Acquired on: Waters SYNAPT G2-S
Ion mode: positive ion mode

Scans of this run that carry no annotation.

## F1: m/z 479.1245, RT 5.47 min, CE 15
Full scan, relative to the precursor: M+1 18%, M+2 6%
         mz Intensity %
=======================
   165.0201          14
   193.0435          13
   201.1945          21
   228.9189          13
   303.0897         100
   307.0294          21
   375.0719          15
   380.2051          14
   385.8307          16
   391.1184          16
   409.7790          18
   429.1242          16
   438.8362          15
   479.1228          26

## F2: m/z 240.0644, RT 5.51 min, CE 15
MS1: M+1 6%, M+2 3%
         mz Intensity %
=======================
   129.0728          34
   133.9128         100
   134.9086          48
   137.0579          34
   152.0965          29
   155.9507          40
   157.9885          32
   164.9042          31
   166.0745          39
   167.9188          37
   196.1123          42
   197.0550          42
   201.0676          44
   216.0608          42

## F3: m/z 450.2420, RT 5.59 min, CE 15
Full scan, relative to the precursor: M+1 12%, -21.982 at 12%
         mz Intensity %
=======================
   140.0049           4
   204.7850           3
   236.0744           6
   240.0129           4
   248.2626           5
   255.2310           5
   269.7338           4
   270.8173           4
   338.6830           4
   369.7320           4
   380.7399           4
   401.0508           5
   419.1504           5
   450.2419         100

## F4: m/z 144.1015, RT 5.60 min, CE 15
         mz Intensity %
=======================
   115.0538         100
   119.0830          50
   128.0606          50

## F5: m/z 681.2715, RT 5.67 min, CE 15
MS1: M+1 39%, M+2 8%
         mz Intensity %
=======================
   117.9722           2
   119.0100           6
   185.0413           2
   199.0233           2
   203.0523           4
   204.0567           2
   297.6921           2
   328.9348           2
   343.1888           2
   361.0734         100
   362.0765          16
   363.0759           3
   681.2662          35
   681.2790          16

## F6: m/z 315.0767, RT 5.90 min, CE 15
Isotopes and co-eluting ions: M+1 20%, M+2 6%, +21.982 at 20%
         mz Intensity %
=======================
   104.0631          35
   105.0723          63
   135.0923          35
   142.0716          45
   149.0979          59
   182.0943          49
   183.0908          33
   197.1352          38
   210.0871          31
   216.1021          38
   227.1198          56
   239.1767          72
   285.1803         100
   286.1889          36

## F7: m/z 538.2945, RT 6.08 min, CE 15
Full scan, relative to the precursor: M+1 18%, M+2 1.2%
         mz Intensity %
=======================
   232.1277           9
   238.9255           9
   246.1131          11
   259.7640          14
   292.9421          10
   296.8400          11
   314.1064           9
   331.0981          11
   352.0081          14
   363.2115          13
   434.7554          12
   493.1585          13
   498.1998          10
   538.2941         100

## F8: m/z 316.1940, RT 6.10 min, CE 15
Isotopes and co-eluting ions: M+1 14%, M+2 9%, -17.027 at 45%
         mz Intensity %
=======================
   103.0545          48
   107.0520          77
   119.0866          61
   121.0988          55
   131.0877          76
   146.1057          50
   155.0616          62
   161.0975         100
   162.1027          53
   194.1286          58
   200.9760          80
   222.1575          66
   235.1519          72
   241.0964          71

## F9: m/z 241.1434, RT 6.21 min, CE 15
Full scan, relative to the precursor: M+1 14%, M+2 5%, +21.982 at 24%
         mz Intensity %
=======================
   107.0497          38
   109.0752          45
   118.9847         100
   129.0091          45
   145.0639          52
   149.0968          47
   157.0666          52
   158.0765          45
   161.0938          38
   171.0597          47
   183.1193          77
   185.0705          42
   200.1083          48
   207.0133          35

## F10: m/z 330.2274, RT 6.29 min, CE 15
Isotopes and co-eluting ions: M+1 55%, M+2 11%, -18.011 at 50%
         mz Intensity %
=======================
   105.0702          75
   128.0618          53
   131.0844          82
   141.0697          59
   143.0865          72
   145.0641          43
   147.1182          44
   161.0960          45
   167.0855          48
   173.0963         100
   185.0975          49
   187.1092          64
   213.1269          45
   269.1884          47

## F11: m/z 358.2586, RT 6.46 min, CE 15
         mz Intensity %
=======================
   121.0651          43
   144.9974          61
   172.0849          62
   181.1549          39
   230.0271         100
   263.1581          39
   270.9968          45
   271.0159          61
   289.1461          39
   297.1436          42
   299.1271          62
   312.0600          82
   327.9661          39
   358.2632          54

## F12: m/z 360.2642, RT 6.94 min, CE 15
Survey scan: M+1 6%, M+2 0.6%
         mz Intensity %
=======================
   115.0553          52
   136.1221          64
   162.0774          62
   179.0746          86
   185.0644          46
   207.0131          50
   207.0279         100
   221.1149          48
   235.0639          84
   250.0622          55
   263.1030          61
   269.2216          70
   301.1528          48
   323.1958          48

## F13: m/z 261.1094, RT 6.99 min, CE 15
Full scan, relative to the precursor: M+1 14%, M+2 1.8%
         mz Intensity %
=======================
   105.0685         100
   109.0318          75
   119.0829          66
   132.0551          45
   134.9137          55
   135.1178         100
   136.9209          45
   143.0887          49
   155.0213          60
   159.0649          60
   190.0893          53
   199.1516          60
   206.0709          53
   221.1371          53

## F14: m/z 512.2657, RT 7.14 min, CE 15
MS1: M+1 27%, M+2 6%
         mz Intensity %
=======================
   118.9707          21
   135.1220          20
   136.1171          30
   145.1009          19
   149.1346          22
   164.9302          33
   255.2118          22
   333.8220          22
   337.2043          18
   339.2894          23
   364.7466         100
   453.2494          18
   498.3507          21
   498.3932          23

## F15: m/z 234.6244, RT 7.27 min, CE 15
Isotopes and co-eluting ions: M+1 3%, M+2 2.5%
         mz Intensity %
=======================
   118.9988          42
   128.0606          65
   131.0865          42
   133.0649          47
   134.0580          56
   149.1065          44
   149.9050         100
   151.0798          44
   155.0895         100
   167.0758          63
   167.9188          44
   178.9632          49
   187.1100          63
   217.0674          65

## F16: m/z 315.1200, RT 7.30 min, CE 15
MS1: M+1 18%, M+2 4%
         mz Intensity %
=======================
   113.0783          29
   113.9773          29
   118.0645          26
   119.0607          26
   120.0903          32
   133.0846          33
   139.0069          41
   165.0902         100
   166.0938          36
   229.2009          58
   235.1367          45
   271.2082          33
   300.1264          64
   315.1176          98

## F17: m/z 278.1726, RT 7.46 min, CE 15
         mz Intensity %
=======================
   105.0701          75
   106.0649          24
   115.0572          20
   117.0565          22
   129.0691          32
   136.1094          24
   137.8975          16
   149.9044          16
   156.8887          20
   173.1087          18
   187.8488          17
   201.0481         100
   211.1322          16
   262.1353          25

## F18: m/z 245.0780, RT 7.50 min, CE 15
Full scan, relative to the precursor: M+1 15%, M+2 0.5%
         mz Intensity %
=======================
   109.0473          64
   115.0577          58
   124.0896          83
   134.9768          64
   148.0725          61
   174.1058         100
   175.1227          58
   179.0636          72
   186.0906          92
   197.2180          56
   203.1090          61
   215.1173          56
   223.1829          83
   232.0945          89

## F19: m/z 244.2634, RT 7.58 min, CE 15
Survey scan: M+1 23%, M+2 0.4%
         mz Intensity %
=======================
   121.0900          94
   138.9402          69
   144.9939          51
   145.0651          33
   157.0637          51
   179.0021          84
   179.0226          84
   203.1091          51
   211.0562         100
   211.1416          45
   212.0584          82
   236.2681          29
   244.2660          65

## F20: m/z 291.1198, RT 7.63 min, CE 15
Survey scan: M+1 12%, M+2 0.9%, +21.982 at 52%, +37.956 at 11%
         mz Intensity %
=======================
   129.0691          81
   134.0743          44
   144.0856          46
   149.0928          48
   153.0248          83
   173.0951          69
   176.0786          44
   191.1184          54
   208.1445          44
   209.1280         100
   218.1301          72
   246.1667          41
   248.1390          61
   251.1779          43

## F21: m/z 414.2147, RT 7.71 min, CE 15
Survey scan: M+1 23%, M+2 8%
         mz Intensity %
=======================
   123.0075          27
   153.0723          27
   176.0562          25
   222.1294          22
   251.1986          31
   253.1837          20
   278.8594          15
   286.8612          21
   292.9692          15
   298.1913          15
   331.1249          15
   350.7415          16
   381.1385          20
   414.2103         100

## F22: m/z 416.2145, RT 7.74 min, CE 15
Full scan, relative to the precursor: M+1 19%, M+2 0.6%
         mz Intensity %
=======================
   135.0808          54
   149.0236          95
   151.1242          57
   202.8693          65
   212.0978          68
   226.2132          92
   235.1006          76
   239.8479          43
   286.9167         100
   293.1914          46
   316.1182          95
   359.1469          62
   397.2412          51
   400.2107          89

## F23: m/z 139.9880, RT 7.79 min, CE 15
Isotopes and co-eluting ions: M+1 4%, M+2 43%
         mz Intensity %
=======================
   100.7892         100

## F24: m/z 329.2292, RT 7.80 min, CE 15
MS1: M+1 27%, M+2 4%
         mz Intensity %
=======================
   118.0663          34
   158.0594          51
   159.0767          27
   175.1315          31
   213.9926          44
   219.0636          53
   244.0456          40
   248.2028          25
   302.9843          27
   329.2259         100

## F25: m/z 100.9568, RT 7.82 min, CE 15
         mz Intensity %
=======================
   100.2869          58
   100.9118         100

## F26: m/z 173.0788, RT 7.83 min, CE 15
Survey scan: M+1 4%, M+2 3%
         mz Intensity %
=======================
   131.0814          62
   139.8809          22
   144.0837         100
   147.0424          30

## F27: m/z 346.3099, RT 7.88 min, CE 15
         mz Intensity %
=======================
   110.1048          93
   148.9261          62
   150.0656         100
   184.8347          52
   184.8876          90
   191.0309          69
   206.8356          48
   211.2055          59
   249.1680         100
   261.0411          79
   268.0803          52

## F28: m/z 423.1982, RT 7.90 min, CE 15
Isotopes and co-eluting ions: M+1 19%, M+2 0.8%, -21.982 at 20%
         mz Intensity %
=======================
   254.8838           1
   263.2141           1
   271.9990           1
   299.8028           1
   303.7032           1
   354.9305           1
   369.0099           1
   423.1980         100

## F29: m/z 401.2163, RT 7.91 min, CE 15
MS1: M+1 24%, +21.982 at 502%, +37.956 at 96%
         mz Intensity %
=======================
   111.0446          93
   111.0677          59
   163.0729          59
   178.0328          54
   201.1113          59
   202.1227          74
   254.9238          91
   273.1662         100
   285.0688          46
   314.1414          50
   367.1758          76
   373.8716          59
   393.0949          61
   395.2968          50

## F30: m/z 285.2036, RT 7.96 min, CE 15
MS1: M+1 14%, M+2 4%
         mz Intensity %
=======================
   115.0530          28
   124.0875          24
   128.0627          20
   131.0152          21
   149.0582          25
   159.0915          33
   174.1259          19
   212.1147          25
   222.9705          26
   244.1608          27
   267.9579          21
   269.0388          26
   271.0749          27
   285.2054         100

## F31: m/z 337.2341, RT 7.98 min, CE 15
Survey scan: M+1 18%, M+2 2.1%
         mz Intensity %
=======================
   109.0966          31
   127.0359          40
   133.1059          61
   136.9343          63
   138.9875          31
   200.8722          39
   213.0836          43
   227.0997          35
   232.9371          84
   251.0683          35
   255.0623          55
   294.2416          31
   299.1119          33
   337.2338         100

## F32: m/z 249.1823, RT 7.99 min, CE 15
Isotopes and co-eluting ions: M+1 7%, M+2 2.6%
         mz Intensity %
=======================
   120.0501          81
   134.1052          69
   149.9078         100
   153.0566          85
   174.0891         100
   186.9162          81
   190.1667          58
   194.1113          54
   195.0830          65
   204.1756          69

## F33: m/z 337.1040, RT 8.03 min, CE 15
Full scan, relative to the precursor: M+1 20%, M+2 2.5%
         mz Intensity %
=======================
   158.8184          12
   167.9005          13
   182.0287          15
   197.7660          16
   219.7630          12
   263.7944          12
   267.0286          12
   283.8997          11
   294.3435          17
   318.0050          13
   321.1175          18
   334.7277          22
   337.1013         100
   337.1084          78

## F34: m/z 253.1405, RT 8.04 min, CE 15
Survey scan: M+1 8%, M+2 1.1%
         mz Intensity %
=======================
   109.0764          71
   121.0625          76
   128.0615          53
   136.0515          47
   137.8759          66
   140.1020          68
   158.0812          37
   170.9959          79
   173.1326         100
   187.1217          63
   187.1408          37
   193.9866          39
   219.0681          44
   237.0739          95

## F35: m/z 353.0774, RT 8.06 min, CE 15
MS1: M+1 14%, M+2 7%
         mz Intensity %
=======================
   120.8800          40
   167.8841          60
   175.2151          52
   199.0307          95
   199.1445          45
   217.1799          40
   281.0970         100
   294.2648          38
   296.1273          38
   298.2308          36
   326.1826          55
   327.1408          57
   332.8399          36

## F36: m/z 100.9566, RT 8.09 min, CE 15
         mz Intensity %
=======================
   100.3941         100

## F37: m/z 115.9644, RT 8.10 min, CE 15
         mz Intensity %
=======================
   114.9743         100

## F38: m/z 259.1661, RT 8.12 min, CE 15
         mz Intensity %
=======================
   149.0728          48
   162.1035          28
   171.8553          33
   176.8592          33
   185.0851          25
   186.1153          23
   189.1134          58
   202.1567         100
   240.0602          32

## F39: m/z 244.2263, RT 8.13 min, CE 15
         mz Intensity %
=======================
   128.0649          58
   132.1004          90
   187.1268          65
   197.0927          64
   201.0713          81
   215.1747         100
   230.0679          48
   241.1040          68

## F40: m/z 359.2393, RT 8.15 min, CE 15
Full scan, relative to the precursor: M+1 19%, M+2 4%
         mz Intensity %
=======================
   130.1702           1
   226.1073           1
   257.8711           1
   258.2045           1
   270.8273           1
   284.0654           1
   287.7387           1
   301.7430           1
   301.8022           1
   319.0004           1
   329.0033           1
   332.0828           1
   349.0423           1
   359.2394         100

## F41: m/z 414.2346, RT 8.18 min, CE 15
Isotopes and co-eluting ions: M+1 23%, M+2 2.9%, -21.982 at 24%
         mz Intensity %
=======================
   118.9773          42
   163.1526          99
   164.1070          72
   232.1186          42
   263.0860          75
   267.0880          85
   286.8097          47
   301.1382         100
   307.8186          67
   334.7983          80
   359.2161          50
   371.2404          52
   397.3098          42
   414.2328          55

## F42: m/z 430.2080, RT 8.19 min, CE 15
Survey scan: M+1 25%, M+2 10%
         mz Intensity %
=======================
   135.0774          64
   148.0379          93
   161.1325          86
   165.0020          61
   167.0856          82
   185.1328         100
   344.8156          82
   351.7867          54
   384.1778          57

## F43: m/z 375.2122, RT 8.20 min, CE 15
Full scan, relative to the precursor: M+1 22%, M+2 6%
         mz Intensity %
=======================
   134.0747          43
   134.9149          33
   217.1632          90
   268.3011          88
   279.1038         100
   300.8575          73
   306.7062          31
   341.0568          84
   357.3354          31
   360.3048          31

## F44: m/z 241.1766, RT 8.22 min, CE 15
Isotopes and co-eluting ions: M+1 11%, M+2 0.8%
         mz Intensity %
=======================
   115.9091          60
   135.1138          43
   156.9211          76
   163.0688          52
   171.9458         100
   189.8761          60
   191.2106          48
   204.1670          54
   212.1011          44
   215.0961          70
   217.8994          49
   221.8298          44
   232.0226          44
   241.1806          94

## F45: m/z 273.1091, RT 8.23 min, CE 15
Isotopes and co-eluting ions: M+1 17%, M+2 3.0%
         mz Intensity %
=======================
   118.9748          51
   128.0502          77
   144.0840          54
   150.9111          60
   163.9817          69
   169.8379          54
   172.0331          51
   175.1287         100
   201.9900          80
   205.0876          49
   229.1373          49
   241.8740          86
   243.8916          74
   256.7108          54

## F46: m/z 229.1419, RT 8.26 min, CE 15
         mz Intensity %
=======================
   107.0723          64
   145.0626          56
   151.0419          76
   152.9990          60
   160.0880          72
   162.1037         100
   199.0275          92

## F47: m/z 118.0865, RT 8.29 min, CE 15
         mz Intensity %
=======================
   107.0735         100

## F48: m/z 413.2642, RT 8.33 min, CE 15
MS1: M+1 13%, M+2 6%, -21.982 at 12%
         mz Intensity %
=======================
   117.0446          47
   151.0174          36
   184.8919         100
   189.0129          36
   233.1146          33
   287.0849          24
   300.8840          36
   311.0764          26
   356.2309          26
   399.1845          45
   413.2617          27

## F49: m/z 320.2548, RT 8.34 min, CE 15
         mz Intensity %
=======================
   174.0912          38
   213.1311          48
   219.0566          43
   238.0798         100
   304.1409          58
   320.2516          38

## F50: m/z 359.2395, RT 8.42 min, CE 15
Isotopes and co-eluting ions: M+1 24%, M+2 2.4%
         mz Intensity %
=======================
   129.1468          16
   137.0861          18
   191.8416          15
   200.9096          15
   228.7987          20
   267.2043          15
   271.0736          18
   312.2740          60
   319.7388          22
   336.7851          21
   343.2262          30
   347.1068          19
   353.7937          19
   359.2380         100

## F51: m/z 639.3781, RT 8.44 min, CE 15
         mz Intensity %
=======================
   283.8685          36
   447.7401          67
   510.4025          41
   548.9450          52
   555.0446         100
   582.3294          41
   594.3355          41
   596.9631          41
   611.6887          68
   616.3525          41
   620.0248          56
   624.3763          44
   637.1100          40
   639.3843          63

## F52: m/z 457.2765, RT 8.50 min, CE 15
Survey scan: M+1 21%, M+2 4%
         mz Intensity %
=======================
   313.1609           1
   457.2762         100

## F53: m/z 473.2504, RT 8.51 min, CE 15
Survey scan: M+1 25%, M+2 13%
         mz Intensity %
=======================
   166.8945           1
   168.9810           1
   216.1924           1
   269.8626           1
   344.8081           1
   381.3246           2
   422.1579           1
   426.0051           1
   429.2817           1
   436.1261           1
   436.3885           1
   451.0652           1
   463.8638           1
   473.2499         100

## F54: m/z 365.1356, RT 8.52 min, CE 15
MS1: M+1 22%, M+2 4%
         mz Intensity %
=======================
   140.0686         100
   142.9430         100
   182.9545          59
   213.0907         100
   226.8332          47
   250.7849          82
   251.0964          53
   297.0984          44
   324.3198          70
   324.3287          74
   331.1242          68
   340.1728          62
   365.1349          56

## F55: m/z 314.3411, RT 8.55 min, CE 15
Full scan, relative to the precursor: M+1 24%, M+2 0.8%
         mz Intensity %
=======================
   156.1556          77
   162.9194          87
   165.0677          71
   165.9198          76
   179.1807          63
   182.9152          60
   241.1591          58
   253.7378          90
   276.1372          73
   296.3237          76
   300.2432          65
   308.2733          89
   314.3372          89
   314.3448         100

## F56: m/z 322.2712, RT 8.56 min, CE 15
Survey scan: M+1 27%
         mz Intensity %
=======================
   149.1086          53
   180.0941          42
   182.2330          36
   195.1769          73
   200.8881          56
   208.7668          82
   259.2336         100
   272.9932          51
   274.9770          31
   280.1821          58
   282.9421          38
   322.2710          56

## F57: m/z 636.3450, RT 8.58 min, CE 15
         mz Intensity %
=======================
   241.9621          45
   335.0081          37
   360.9239          47
   364.7632          53
   392.0822          52
   466.2290          29
   493.2582          33
   515.2721         100
   573.4645          39
   599.0671          47
   602.3320          35
   608.3170          53
   610.6799          99
   636.3412          30

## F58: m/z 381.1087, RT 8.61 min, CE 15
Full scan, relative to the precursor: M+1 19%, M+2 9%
         mz Intensity %
=======================
   177.8426          72
   247.2566          70
   250.1358          80
   250.3076          68
   258.7925          65
   265.9290         100
   270.2841          77
   270.8341          58
   284.0696          62
   288.1495          90
   297.8667          58
   301.0078          65
   325.8361          62
   358.6542          78

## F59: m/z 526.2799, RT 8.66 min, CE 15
         mz Intensity %
=======================
   130.9875          48
   206.1470          38
   215.0905          42
   244.0760          46
   284.8724          74
   300.7986          44
   312.8697          46
   351.2867          46
   359.0961          48
   388.1419          52
   407.1933          46
   442.3354         100
   463.2487          86
   471.7569          92

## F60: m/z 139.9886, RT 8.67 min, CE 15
         mz Intensity %
=======================
   119.1414         100

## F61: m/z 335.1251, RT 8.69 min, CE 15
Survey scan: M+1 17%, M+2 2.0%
         mz Intensity %
=======================
   123.9754           2
   133.0921           3
   133.1475           2
   143.8530           2
   144.8272           2
   222.2060           2
   248.2560           3
   279.0636           3
   293.1958           2
   298.7641           3
   299.7663           3
   304.1872           2
   316.1180           2
   335.1254         100

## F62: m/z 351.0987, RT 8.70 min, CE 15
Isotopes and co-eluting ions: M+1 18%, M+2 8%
         mz Intensity %
=======================
   115.1396          39
   146.1149          78
   162.8820          65
   169.2027          39
   184.1054          41
   192.8735          33
   193.2339          41
   197.0959          33
   201.0797          33
   215.9483          57
   257.0917          39
   263.8386          67
   309.2968          61
   334.2413         100

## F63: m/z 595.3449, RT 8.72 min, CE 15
         mz Intensity %
=======================
   121.0667           2
   339.0903           1
   454.4544           1
   496.2576           1
   508.0162           1
   529.2977           1
   537.2853           2
   551.3298           4
   551.6421           2
   551.6578           7
   557.9346           1
   581.8108           1
   582.9703           1
   595.3451         100

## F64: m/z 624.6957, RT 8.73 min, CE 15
         mz Intensity %
=======================
   235.0559           6
   266.8207           4
   271.1537           4
   280.8960           3
   353.2347           3
   477.2267           3
   495.2494           3
   524.4434           4
   589.6012           4
   601.3481           6
   601.6647           4
   614.6017           4
   620.3216           5
   624.6957         100

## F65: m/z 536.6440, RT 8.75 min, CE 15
         mz Intensity %
=======================
   119.0515           1
   153.8816           1
   271.1527           2
   280.2422           2
   287.1435           2
   303.1371           2
   314.1432           1
   419.2277           2
   440.4135           1
   493.2686           1
   500.2531           2
   514.7477           1
   517.2889           1
   536.6420         100

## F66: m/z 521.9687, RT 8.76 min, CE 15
         mz Intensity %
=======================
   133.0876           1
   137.0374           1
   158.0304           1
   353.1924           1
   424.9409           1
   435.2190           3
   441.2422           2
   453.2552           1
   455.2401           1
   458.4321           1
   480.2632           2
   486.6837           1
   489.9503           2
   521.9672         100

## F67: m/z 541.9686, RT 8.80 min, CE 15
         mz Intensity %
=======================
   136.9803          33
   267.1063          30
   301.1428          27
   311.0741          27
   371.7871          39
   394.9880          30
   403.1058          33
   407.2021          53
   435.2103          46
   449.2281          31
   451.1700          29
   485.2665          49
   493.2676          40
   522.3057         100

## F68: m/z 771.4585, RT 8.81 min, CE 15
         mz Intensity %
=======================
   198.9573           2
   216.9762           2
   287.1424           3
   412.9995           2
   427.2200           2
   604.8546           1
   649.3669           3
   661.9064           2
   705.9103           2
   706.4174           1
   707.4405           2
   729.7682           2
   740.9537           2
   771.4569         100

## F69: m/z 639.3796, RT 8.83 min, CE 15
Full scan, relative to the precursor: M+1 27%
         mz Intensity %
=======================
   146.9910           1
   381.0625           1
   435.2138           1
   459.8188           1
   478.2359           1
   591.8805           1
   596.3307           2
   596.8244           1
   602.5452           1
   612.8078           1
   615.7038           1
   618.2723           1
   623.1557           2
   639.3809         100

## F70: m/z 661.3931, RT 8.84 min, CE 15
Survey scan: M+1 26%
         mz Intensity %
=======================
   130.9151           3
   162.0383           2
   324.8978           2
   393.3135           2
   444.1550           3
   462.6768           2
   470.5566           2
   487.5788           2
   492.6983           2
   524.5366           2
   561.2319           2
   590.6222           2
   642.5667           2
   661.3905         100

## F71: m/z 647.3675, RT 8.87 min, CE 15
         mz Intensity %
=======================
   110.9945          15
   121.0636          22
   173.0321           9
   371.1522          15
   414.8045          12
   481.6862          13
   526.5858          21
   571.2838          11
   580.8199           9
   585.3279          27
   617.3719          12
   630.9709          13
   639.3636          14
   647.3677         100

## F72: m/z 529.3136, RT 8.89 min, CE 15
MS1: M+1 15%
         mz Intensity %
=======================
   116.1521           3
   255.2035           2
   275.7630           4
   304.6807           3
   312.7822           2
   315.0843           4
   377.7296           3
   383.0538           4
   393.8854           2
   427.0541           2
   432.1844           3
   485.1498           3
   487.2498           3
   529.3134         100

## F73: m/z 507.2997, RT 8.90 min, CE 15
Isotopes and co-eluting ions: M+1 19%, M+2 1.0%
         mz Intensity %
=======================
   130.0328           2
   135.0351           3
   347.1576           2
   347.1697           3
   398.4464           3
   407.1999           3
   435.3206           2
   460.7590           2
   463.2532           4
   464.1829           3
   471.2581           4
   480.7429           2
   493.6682           2
   507.3021         100

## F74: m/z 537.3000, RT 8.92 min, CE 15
         mz Intensity %
=======================
   171.0428          46
   268.3372          54
   282.0462          34
   300.7773          46
   322.7896          73
   326.9587          41
   345.2420          46
   346.7861          39
   374.0049          39
   424.3015          43
   486.7656          36
   499.2220          38
   503.7704         100
   537.2924          93

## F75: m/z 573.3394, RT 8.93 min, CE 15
         mz Intensity %
=======================
   168.0562          14
   215.0275          10
   215.0883          13
   233.0385           9
   307.0485          17
   368.8108          15
   419.1084           9
   445.0374           9
   459.4005          12
   463.2541          10
   499.0749          24
   534.2082          12
   539.8687           9
   573.3432         100

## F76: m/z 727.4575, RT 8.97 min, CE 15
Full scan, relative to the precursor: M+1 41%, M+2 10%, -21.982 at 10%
         mz Intensity %
=======================
   207.7543           1
   393.0919           1
   641.3497           1
   641.3611           1
   642.3523           1
   727.4576         100

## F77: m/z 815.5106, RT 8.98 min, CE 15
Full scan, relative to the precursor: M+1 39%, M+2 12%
         mz Intensity %
=======================
   184.0728           4
   377.9704           2
   411.4550           2
   483.8838           2
   484.7905           2
   498.1459           3
   505.3413           2
   592.9145           2
   626.2730           2
   652.5329           2
   655.0754           2
   686.3707           2
   797.9432           2
   815.5093         100

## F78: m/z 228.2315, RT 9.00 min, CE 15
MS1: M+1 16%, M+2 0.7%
         mz Intensity %
=======================
   102.0924           9
   116.1099           7
   129.0479           7
   133.0669          17
   147.0898          11
   157.0813           9
   158.0995           7
   185.0727          14
   187.1225          28
   213.1136          10
   217.1446           8
   228.2322         100

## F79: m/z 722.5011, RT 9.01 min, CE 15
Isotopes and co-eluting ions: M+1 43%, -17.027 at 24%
         mz Intensity %
=======================
   140.0673         100
   285.1046          65
   327.0956          67
   343.2219          88
   374.3660          61
   409.8895          57
   420.0489          69
   429.0264          61
   459.5285          67
   595.3412          57
   685.4340          69
   691.9107          63
   722.4966          99
   722.5096          95

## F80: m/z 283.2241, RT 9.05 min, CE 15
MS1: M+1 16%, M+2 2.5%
         mz Intensity %
=======================
   106.0649          19
   106.0691          14
   121.0894          25
   132.0786          14
   134.0955         100
   150.0817          19
   197.1123          16
   206.1898          31
   211.0940          23
   218.1435          17
   227.2025          20
   241.0672          26
   241.2333          18
   247.1446          20

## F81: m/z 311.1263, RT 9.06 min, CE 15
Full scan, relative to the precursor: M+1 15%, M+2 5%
         mz Intensity %
=======================
   115.0576          59
   142.9370         100
   156.0818          93
   164.9259          59
   177.1269          61
   190.1003          43
   192.0932          55
   198.0181          43
   252.1624          64
   256.1526          50
   268.2684          50
   270.2300          55
   284.1042          50
   311.1288          48

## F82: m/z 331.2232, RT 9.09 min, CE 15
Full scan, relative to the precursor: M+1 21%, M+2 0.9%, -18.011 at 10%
         mz Intensity %
=======================
   116.9174          95
   117.0707          61
   118.0209          66
   154.0878          88
   177.0500          70
   188.9345          86
   192.1155          78
   199.1172          68
   202.1725         100
   252.0778          83
   286.0977          70
   306.1974          81
   325.0287          92
   331.2230          89

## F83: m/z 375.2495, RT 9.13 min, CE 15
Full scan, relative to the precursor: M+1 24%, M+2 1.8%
         mz Intensity %
=======================
   159.0778          25
   162.9915          33
   184.8862          29
   193.1001          24
   196.8675          29
   204.1084          17
   254.1551          26
   256.2246          30
   270.8138          55
   287.1920          18
   297.2334          24
   334.2365          29
   337.1083          26
   375.2489         100

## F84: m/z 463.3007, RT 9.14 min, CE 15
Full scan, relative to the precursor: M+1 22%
         mz Intensity %
=======================
   125.0015          32
   136.9722          23
   152.0632          30
   203.0679          43
   222.9587          31
   250.1466          43
   252.0686          26
   279.0308          26
   305.1712          54
   356.0093          39
   364.1416          57
   389.2408          25
   408.4213          37
   463.2953         100

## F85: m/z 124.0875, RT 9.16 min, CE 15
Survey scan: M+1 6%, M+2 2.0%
         mz Intensity %
=======================
   101.0742          27
   105.1106          76
   106.1100          30
   108.9337          33
   108.9793          26
   109.0779          25
   109.1345          28
   110.1318          27
   111.9978          44
   114.1218          27
   117.9307          30
   122.0849          33
   124.0851          26
   124.0892         100

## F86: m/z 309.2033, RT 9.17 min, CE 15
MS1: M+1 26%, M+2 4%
         mz Intensity %
=======================
   121.0243          66
   137.1072          54
   145.0823          54
   204.1197          54
   217.1223          77
   218.7470          49
   224.0876         100
   228.1369          89
   229.9164          51
   238.1069          74
   266.8158          49
   267.1710          69
   283.1707          77
   290.1472          57

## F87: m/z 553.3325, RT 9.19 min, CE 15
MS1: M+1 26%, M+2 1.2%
         mz Intensity %
=======================
   158.9645          96
   197.0569          67
   199.1672          76
   283.2657          93
   301.2134          67
   335.0249          56
   344.2274          69
   417.0556          84
   441.0486         100
   446.0983          69
   449.3812          73
   498.4024          51
   524.9321          49
   539.4219          67

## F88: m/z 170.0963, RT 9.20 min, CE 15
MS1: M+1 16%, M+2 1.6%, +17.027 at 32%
         mz Intensity %
=======================
   128.0651          38
   130.0615          28
   130.0658          37
   142.0788          32
   144.0819          42
   153.0705          79
   170.0942         100

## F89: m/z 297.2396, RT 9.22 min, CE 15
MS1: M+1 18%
         mz Intensity %
=======================
   122.8742          25
   130.1283          18
   136.0049          17
   159.9278          17
   212.0256          18
   215.0856          18
   216.8700          21
   220.1724          17
   230.0315          27
   232.8041          19
   237.1853          18
   244.7797          27
   283.7713          17
   297.2400         100

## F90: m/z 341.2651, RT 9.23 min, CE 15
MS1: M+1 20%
         mz Intensity %
=======================
   121.0652           3
   124.0193           3
   159.9229           4
   175.1083           4
   190.1684           5
   240.2367           3
   265.1987           4
   283.1200          12
   284.1396           5
   298.1677           3
   300.2777           6
   306.1518           4
   325.1643           5
   341.2652         100

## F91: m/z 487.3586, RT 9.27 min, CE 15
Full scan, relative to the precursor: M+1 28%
         mz Intensity %
=======================
   201.8649           1
   202.8785           1
   216.8395           1
   226.9542           1
   243.1161           1
   267.0992           1
   310.0426           1
   319.2732           1
   384.0623           1
   420.3131           1
   433.4803           1
   456.3190           2
   464.3243           2
   487.3586         100
